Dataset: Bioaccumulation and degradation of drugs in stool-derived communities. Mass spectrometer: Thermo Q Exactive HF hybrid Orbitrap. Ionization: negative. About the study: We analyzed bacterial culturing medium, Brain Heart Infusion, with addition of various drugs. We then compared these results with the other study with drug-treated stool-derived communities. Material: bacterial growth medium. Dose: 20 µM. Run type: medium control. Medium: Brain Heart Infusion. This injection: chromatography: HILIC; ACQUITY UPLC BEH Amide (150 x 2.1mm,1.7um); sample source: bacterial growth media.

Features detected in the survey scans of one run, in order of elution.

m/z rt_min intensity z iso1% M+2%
281.025 0.43 1.7e5 - - -
309.044 0.43 1.7e5 - - -
165.066 0.43 1.6e5 - - -
175.002 0.43 1.6e5 - - -
128.307 0.43 1.5e5 - - -
451.293 0.43 1.5e5 - - -
236.999 0.43 1.4e5 - - -
156.976 0.43 1.4e5 - - -
182.006 0.43 1.4e5 - - -
581.218 0.44 5.1e5 1 44 -
252.948 0.44 2.3e5 - - -
167.046 0.44 2.3e5 - - -
247.120 0.44 1.4e5 - - -
128.948 0.44 8.7e5 - - -
175.061 0.44 8.2e5 - - -
213.070 0.44 7.7e5 - - -
130.943 0.44 6.5e5 - - -
173.926 0.44 2.7e5 - - -
139.006 0.44 2.0e5 - - -
80.964 0.44 1.5e5 - - -
94.994 0.45 1.2e6 - - -
100.933 0.45 9.5e5 - - -
187.941 0.45 8.8e5 - - -
242.013 0.45 7.4e5 - - -
129.019 0.45 4.4e5 - - -
232.931 0.45 3.8e5 1 23 -
255.822 0.45 2.6e5 - - -
151.051 0.45 2.4e5 - - -
277.062 0.45 1.8e5 - - -
257.819 0.45 1.7e5 - - -
292.107 0.45 1.6e5 - - -
404.105 0.45 1.4e5 - - -
160.841 0.46 1.1e6 - - -
162.838 0.46 9.1e5 - - -
187.861 0.46 4.2e5 - - -
166.087 0.46 3.5e5 - - -
164.836 0.46 3.3e5 - - -
248.922 0.46 2.9e5 - - -
225.061 0.46 2.3e5 - - -
189.858 0.46 2.2e5 - - -
146.965 0.46 2.1e5 - - -
229.937 0.46 2.1e5 - - -
221.903 0.46 2.1e5 - - -
132.867 0.46 1.6e5 - - -
134.864 0.46 1.4e5 - - -
377.086 0.46 1.3e5 - - -
231.089 0.47 1.2e6 1 11 -
214.087 0.47 1.2e6 - - -
116.928 0.47 1.0e6 - - -
215.033 0.47 4.8e5 - - -
167.931 0.47 2.9e5 - - -
140.985 0.47 2.6e5 - - -
217.029 0.47 1.7e5 - - -
240.911 0.47 1.5e5 - - -
359.087 0.47 1.4e5 - - -
233.930 0.47 1.4e5 - - -
208.098 0.47 1.1e6 1 9 -
184.134 0.47 8.9e5 - - -
255.129 0.47 7.1e5 1 29 -
189.040 0.47 5.7e5 - - -
222.113 0.47 5.2e5 - - -
256.192 0.47 3.6e5 - - -
198.059 0.47 3.1e5 - - -
152.071 0.47 2.3e5 - - -
128.959 0.47 2.1e5 - - -
199.108 0.47 2.0e5 - - -
240.124 0.47 1.4e5 - - -
172.080 0.48 1.2e6 - - -
173.081 0.48 8.7e5 - - -
276.124 0.48 8.3e5 1 19 -
112.040 0.48 4.1e5 - - -
194.082 0.48 3.8e5 - - -
216.070 0.48 2.3e5 - - -
159.102 0.49 1.4e6 - - -
138.055 0.49 1.1e6 - - -
228.160 0.49 1.1e6 - - -
313.177 0.49 1.1e6 1 14 -
226.108 0.49 8.5e5 1 13 -
260.096 0.49 7.3e5 - - -
262.109 0.49 3.7e5 - - -
170.118 0.49 3.3e5 - - -
158.064 0.49 3.3e5 - - -
256.098 0.49 3.1e5 - - -
206.064 0.49 3.0e5 - - -
171.066 0.49 2.3e5 - - -
325.177 0.49 2.1e5 - - -
514.278 0.49 1.9e5 - - -
214.145 0.49 1.2e6 1 12 -
268.080 0.49 8.9e5 - - -
401.193 0.49 8.9e5 - - -
115.039 0.49 5.8e5 - - -
128.107 0.49 4.1e5 - - -
182.118 0.49 3.1e5 - - -
300.018 0.49 3.1e5 - - -
380.157 0.49 2.5e5 - - -
258.052 0.49 2.2e5 - - -
157.086 0.49 2.0e5 - - -
325.966 0.49 2.0e5 - - -
137.035 0.49 1.9e5 - - -
285.071 0.49 1.9e5 - - -
